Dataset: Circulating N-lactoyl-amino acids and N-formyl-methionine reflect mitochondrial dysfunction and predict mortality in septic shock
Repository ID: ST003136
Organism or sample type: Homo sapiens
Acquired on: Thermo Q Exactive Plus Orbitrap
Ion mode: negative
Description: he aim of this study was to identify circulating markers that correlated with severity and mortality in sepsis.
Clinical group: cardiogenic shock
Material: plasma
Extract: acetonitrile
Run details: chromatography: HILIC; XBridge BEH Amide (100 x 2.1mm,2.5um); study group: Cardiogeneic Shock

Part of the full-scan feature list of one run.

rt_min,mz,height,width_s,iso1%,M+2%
1.65,139.059,1.9e5,11,-,-
1.65,183.043,1.7e5,11,-,-
1.65,135.045,1.5e5,13,-,-
1.65,165.056,1.4e5,9,-,-
1.66,177.040,1.0e6,12,-,-
1.66,211.059,3.3e5,14,-,-
1.66,217.988,1.7e5,12,-,-
1.66,214.833,1.6e5,13,-,-
1.66,128.072,9.3e4,14,-,-
1.66,281.101,9.2e4,5,-,-
1.66,299.104,9.0e4,5,-,-
1.66,219.987,8.2e4,11,-,-
1.66,159.002,7.9e4,7,-,-
1.66,126.997,7.7e4,7,-,-
1.66,143.046,6.7e4,6,-,-
1.66,236.971,5.0e4,56,-,-
1.66,159.030,4.0e4,32,-,-
1.68,225.186,4.9e5,6,-,-
1.68,626.347,3.7e5,6,36,-
1.68,223.798,2.2e5,15,-,-
1.68,113.036,2.1e5,13,-,-
1.68,426.109,1.8e5,12,-,-
1.68,221.801,1.8e5,12,-,-
1.68,149.945,1.6e5,26,-,-
1.68,819.552,1.5e5,9,38,-
1.68,212.835,1.3e5,11,-,-
1.68,253.135,1.3e5,6,-,-
1.68,297.125,1.2e5,8,-,-
1.68,225.796,1.1e5,14,-,-
1.68,428.302,1.0e5,5,-,-
1.68,266.086,9.3e4,7,-,-
1.68,550.193,8.4e4,5,-,-
1.68,181.964,7.6e4,7,-,-
1.68,202.087,6.8e4,5,-,-
1.68,245.139,6.6e4,13,-,-
1.68,127.015,5.2e4,14,-,-
1.68,200.093,5.2e4,17,-,-
1.70,565.363,6.1e5,5,25,-
1.70,223.170,5.0e5,4,-,-
1.70,481.281,3.1e5,5,-,-
